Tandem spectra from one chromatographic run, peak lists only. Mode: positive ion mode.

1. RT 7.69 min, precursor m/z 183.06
<m_z>86.0358 97.0517 98.9761 101.0093 101.9506 105.0340 113.0465 114.0304 116.9864 117.9901 118.9826 119.0195 119.9609 124.0249 137.0298 140.0573 142.0354 143.0367 156.0517 159.0621 160.0460 161.0298 161.0432 161.0499 161.0594 178.0566 179.0406 183.0634</m_z>
<I>0.27 0.03 0.06 0.07 0.04 0.03 0.06 0.03 0.06 0.03 0.02 0.55 0.03 0.11 0.15 0.02 1.00 0.03 0.03 0.12 0.97 0.24 0.07 0.03 0.02 0.15 0.28 0.12</I>

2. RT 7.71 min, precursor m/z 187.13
<m_z>83.0863 88.0224 104.9930 105.0484 121.0172 142.0686 187.1269</m_z>
<I>0.09 0.71 0.70 0.01 0.02 0.04 1.00</I>

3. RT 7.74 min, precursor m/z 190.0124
<m_z>73.0604 90.0183 145.0968 149.0239 190.0135</m_z>
<I>0.05 0.12 0.07 1.00 0.53</I>

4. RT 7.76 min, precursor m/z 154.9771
<m_z>69.9620 95.0612 113.9514 131.9619 137.0576 149.9724 154.9778</m_z>
<I>0.06 0.38 0.03 0.69 0.03 1.00 0.07</I>

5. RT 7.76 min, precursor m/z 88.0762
<m_z>55.0554 70.0662 72.0454 72.0818 88.0766</m_z>
<I>0.01 0.25 0.07 0.20 1.00</I>

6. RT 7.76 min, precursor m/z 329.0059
<m_z>98.9850 104.9931 174.9928 176.9899 247.0048 248.0058 251.0007 252.9981 329.0073</m_z>
<I>1.00 0.46 0.35 0.19 0.47 0.05 0.07 0.13 0.06</I>

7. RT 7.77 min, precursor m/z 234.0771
<m_z>88.0222 101.0601 112.0742 143.0193 144.9936 155.0703 161.0294 162.0319 173.0813 179.1075 210.0475 210.8999 217.1080 234.0777</m_z>
<I>0.05 0.02 0.17 0.06 0.74 0.02 0.10 0.02 0.06 0.02 0.04 0.02 0.21 1.00</I>

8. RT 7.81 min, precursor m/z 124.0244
<m_z>101.0091 119.0196 120.0203</m_z>
<I>0.11 1.00 0.10</I>

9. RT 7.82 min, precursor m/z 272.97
<m_z>63.9311 72.0816 113.0840 127.0743 175.7830 203.0334 212.8678 249.0130 272.9706</m_z>
<I>0.04 0.06 0.04 0.05 0.04 0.62 0.05 0.05 1.00</I>

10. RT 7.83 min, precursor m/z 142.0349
<m_z>58.0662 71.0614 85.0771 98.0721 101.0091 112.0876 113.0911 119.0196 120.0207 124.0250 137.0301 138.0306 142.0355</m_z>
<I>0.05 0.05 0.24 0.12 0.13 0.41 0.04 1.00 0.07 0.06 0.27 0.04 0.86</I>

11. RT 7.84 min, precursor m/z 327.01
<m_z>98.9850 174.9928 251.0009 327.0116</m_z>
<I>1.00 0.74 0.29 0.05</I>

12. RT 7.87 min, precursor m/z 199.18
<m_z>69.0706 74.0974 98.9762 100.0765 111.1175 116.9727 116.9863 131.9960 134.9967 148.9625 152.9696 157.9752 158.0129 175.9858 176.9874 193.9971 199.1813</m_z>
<I>0.02 0.41 0.05 0.12 0.04 0.17 0.07 0.12 0.05 0.02 0.04 0.35 0.02 1.00 0.05 0.02 0.38</I>

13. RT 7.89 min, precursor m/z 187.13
<m_z>83.0864 88.0225 104.9931 105.0490 121.0175 142.0688 187.1270</m_z>
<I>0.11 0.74 0.64 0.04 0.02 0.04 1.00</I>

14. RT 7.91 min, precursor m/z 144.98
<m_z>62.9301 98.0911 103.9564 114.0669 121.0173 121.9668 139.0275 144.9828</m_z>
<I>0.10 0.03 0.08 0.12 0.06 1.00 0.03 0.04</I>

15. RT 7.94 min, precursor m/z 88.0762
<m_z>55.0553 68.0505 70.0661 72.0454 72.0818 88.0766</m_z>
<I>0.01 0.01 0.25 0.07 0.19 1.00</I>

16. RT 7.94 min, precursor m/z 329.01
<m_z>98.9850 104.9930 174.9928 176.9897 247.0046 248.0059 251.0000 252.9984</m_z>
<I>1.00 0.26 0.37 0.17 0.26 0.03 0.07 0.12</I>

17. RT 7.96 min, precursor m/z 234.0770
<m_z>88.0226 90.9775 101.0604 112.0741 123.1161 143.0194 144.9934 161.0304 163.0279 173.0812 174.0316 187.8836 193.1328 210.9001 217.1079 234.0778</m_z>
<I>0.05 0.02 0.02 0.16 0.01 0.03 0.63 0.10 0.02 0.06 0.01 0.02 0.02 0.11 0.27 1.00</I>

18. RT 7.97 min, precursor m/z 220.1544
<m_z>70.0663 114.0920 203.1435 205.1594 220.1553</m_z>
<I>0.01 0.03 0.01 0.05 1.00</I>

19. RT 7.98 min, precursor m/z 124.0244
<m_z>101.0091 111.0213 119.0195 120.0204</m_z>
<I>0.10 0.02 1.00 0.09</I>

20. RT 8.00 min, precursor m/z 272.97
<m_z>51.9458 93.0557 120.0711 193.1031 203.0333 229.0980 269.0316 272.9704</m_z>
<I>0.03 0.07 0.04 0.04 0.40 0.06 0.05 1.00</I>

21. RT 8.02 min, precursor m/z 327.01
<m_z>98.9850 174.9928 251.0008 327.0108</m_z>
<I>1.00 0.68 0.25 0.06</I>

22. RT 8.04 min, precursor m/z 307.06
<m_z>219.1750 220.1783 225.0111 243.0210 261.0313 262.0327 266.0368 284.0471 285.0490</m_z>
<I>0.22 0.05 0.02 0.12 1.00 0.16 0.02 0.13 0.03</I>

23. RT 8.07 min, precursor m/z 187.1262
<m_z>83.0864 88.0225 104.9931 105.0487 142.0689 187.1270</m_z>
<I>0.12 0.71 0.40 0.04 0.04 1.00</I>

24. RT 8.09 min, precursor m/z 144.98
<m_z>57.0459 62.9301 99.0434 103.9564 104.0712 114.0669 121.0170 121.9668</m_z>
<I>0.08 0.04 0.02 0.03 0.03 1.00 0.02 0.39</I>

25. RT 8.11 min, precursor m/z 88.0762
<m_z>55.0552 70.0661 72.0454 72.0818 88.0766</m_z>
<I>0.02 0.25 0.07 0.18 1.00</I>

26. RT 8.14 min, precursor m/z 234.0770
<m_z>82.0675 88.0224 90.9775 111.0445 112.0739 144.9935 155.0708 161.0301 162.0309 173.0812 179.1064 187.8835 193.1320 210.8994 212.8851 217.1079 234.0776</m_z>
<I>0.02 0.07 0.02 0.02 0.17 0.68 0.02 0.07 0.02 0.07 0.02 0.05 0.02 0.13 0.01 0.25 1.00</I>

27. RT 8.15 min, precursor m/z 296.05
<m_z>88.0766 184.0198 240.0826 249.0141 250.9894 251.1830 252.0762 269.0347 273.9744 291.9849</m_z>
<I>0.18 1.00 0.45 0.17 0.07 0.05 0.05 0.15 0.06 0.13</I>

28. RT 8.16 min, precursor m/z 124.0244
<m_z>101.0091 111.0214 119.0195 120.0202</m_z>
<I>0.10 0.03 1.00 0.08</I>

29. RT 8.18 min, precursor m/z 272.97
<m_z>116.9946 203.0331 231.0680 272.9708</m_z>
<I>0.05 0.49 0.04 1.00</I>

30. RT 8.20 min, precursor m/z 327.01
<m_z>98.9850 174.9929 251.0012 327.0101</m_z>
<I>1.00 0.60 0.20 0.04</I>

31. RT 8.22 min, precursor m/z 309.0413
<m_z>59.0615 60.0568 101.0606 117.0918 244.0222 244.9832 245.0185 262.0326 262.9948 263.0300 264.0311 286.0448</m_z>
<I>1.00 0.05 0.02 0.02 0.02 0.02 0.05 0.19 0.06 0.36 0.03 0.02</I>

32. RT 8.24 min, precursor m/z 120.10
<m_z>58.0662 76.0767 102.0921 103.0956 120.1025</m_z>
<I>0.26 0.01 0.54 0.02 1.00</I>

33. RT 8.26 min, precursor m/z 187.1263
<m_z>83.0865 88.0225 89.0257 104.9931 105.0489 142.0692 187.1269</m_z>
<I>0.12 0.89 0.02 0.38 0.04 0.05 1.00</I>

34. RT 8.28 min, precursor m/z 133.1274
<m_z>72.0818 86.0940 86.0977 87.1005 88.0223 88.0765 88.1068 89.1099 105.1333 115.1174 116.1076 133.1279</m_z>
<I>0.06 0.09 0.07 0.76 0.03 0.03 1.00 0.04 0.05 0.02 0.03 0.91</I>

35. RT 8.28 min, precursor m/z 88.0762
<m_z>55.0552 70.0661 71.0613 71.0695 72.0454 72.0818 88.0766</m_z>
<I>0.01 0.26 0.01 0.01 0.06 0.15 1.00</I>

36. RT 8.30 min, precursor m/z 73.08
<m_z>56.0506 73.0770</m_z>
<I>1.00 0.56</I>

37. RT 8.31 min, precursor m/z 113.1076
<m_z>79.0551 95.0612 96.0643 96.0816 113.1080</m_z>
<I>0.01 0.10 0.01 0.01 1.00</I>

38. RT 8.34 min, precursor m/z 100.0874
<m_z>55.0553 59.0615 71.0614 72.0648 83.0865 100.0877</m_z>
<I>0.03 0.54 1.00 0.02 0.06 0.19</I>

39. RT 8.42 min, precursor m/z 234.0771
<m_z>88.0223 112.0739 144.9935 161.0303 173.0814 194.0222 204.0547 207.0362 217.0193 217.1074 234.0776</m_z>
<I>0.04 0.14 0.70 0.02 0.04 0.05 0.04 0.02 0.06 0.15 1.00</I>

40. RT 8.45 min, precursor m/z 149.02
<m_z>56.0506 61.0117 74.0247 74.0610 87.0272 102.0557 104.0536 133.0323 149.0239</m_z>
<I>0.52 0.18 0.03 0.05 0.05 0.25 1.00 0.68 0.18</I>

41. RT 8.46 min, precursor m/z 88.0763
<m_z>55.0553 70.0662 72.0454 72.0818 88.0766</m_z>
<I>0.01 0.25 0.06 0.21 1.00</I>

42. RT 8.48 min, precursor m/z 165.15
<m_z>88.1068 101.0091 119.0196 120.0202 124.0249 137.0300 142.0354 143.0367 148.1275 160.0460 161.0473</m_z>
<I>0.02 0.08 0.32 0.03 0.11 0.07 1.00 0.14 0.03 0.17 0.02</I>

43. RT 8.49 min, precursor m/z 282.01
<m_z>98.9760 104.9931 114.9621 116.9862 171.0249 234.9982 240.9876 258.9984 260.0011 277.0091 278.0107</m_z>
<I>0.07 0.10 0.08 0.04 0.04 0.03 0.06 0.70 0.07 1.00 0.10</I>

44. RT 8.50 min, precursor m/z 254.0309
<m_z>56.9513 80.0310 80.0798 81.0434 98.9849 123.0558 157.0077 165.0017 190.0392 194.1296 195.1135 197.1183 208.0498 213.0548 214.0403 231.0660 232.0504 237.1355 254.0317</m_z>
<I>0.01 0.01 0.01 0.04 0.06 0.02 0.01 0.02 0.02 0.02 0.17 0.02 0.02 0.03 0.11 0.02 0.05 0.03 1.00</I>

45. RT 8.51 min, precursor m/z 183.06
<m_z>98.9761 99.9796 101.0090 101.9508 116.9866 119.0196 124.0250 134.9971 136.0004 137.0302 142.0355 143.0372 159.0621 160.0462 160.0626 161.0301 161.0456 161.0600 165.0514 178.0570 179.0405</m_z>
<I>0.06 0.04 0.08 0.04 0.08 0.63 0.07 0.06 0.04 0.17 1.00 0.06 0.33 0.67 0.10 0.29 0.05 0.04 0.03 0.10 0.27</I>

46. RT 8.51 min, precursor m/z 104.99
<m_z>56.0506 58.0663 61.0118 62.0151 70.0662 76.0027 88.0766</m_z>
<I>0.45 0.10 1.00 0.03 0.08 0.03 0.09</I>

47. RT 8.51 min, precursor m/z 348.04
<m_z>104.9932 165.0010 183.0121 307.0131 308.0158 325.0242 326.0250</m_z>
<I>0.03 0.07 0.13 0.33 0.05 1.00 0.20</I>

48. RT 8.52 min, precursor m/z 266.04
<m_z>219.0211 220.0217 221.0166 225.0095 243.0204 244.0235 261.0314 262.0326</m_z>
<I>0.03 0.02 0.03 0.03 0.13 0.02 1.00 0.21</I>

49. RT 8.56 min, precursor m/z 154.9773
<m_z>69.9620 71.9413 95.0612 113.9517 131.9619 149.9725 154.9779</m_z>
<I>0.05 0.02 0.13 0.02 0.66 1.00 0.09</I>

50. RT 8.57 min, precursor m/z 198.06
<m_z>70.0662 74.0974 98.9761 100.0765 116.9727 116.9864 131.9960 134.9970 149.9729 152.9698 155.9814 157.9753 170.0668 175.0401 175.9859 180.0514 188.0777 193.9960 198.0618</m_z>
<I>0.69 0.09 0.03 0.05 0.14 0.04 0.11 0.03 0.02 0.03 0.02 0.34 0.21 0.03 1.00 0.02 0.02 0.02 0.80</I>

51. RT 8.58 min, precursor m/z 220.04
<m_z>70.0664 114.0918 150.8642 203.1437 205.1595 220.0437</m_z>
<I>0.01 0.02 0.02 0.02 0.19 1.00</I>

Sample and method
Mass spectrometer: Q Exactive
Preparation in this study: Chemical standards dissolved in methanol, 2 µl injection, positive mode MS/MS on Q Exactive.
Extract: methanol
Run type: standard
Material: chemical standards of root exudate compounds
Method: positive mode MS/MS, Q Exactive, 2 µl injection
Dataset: Library of exudate compounds
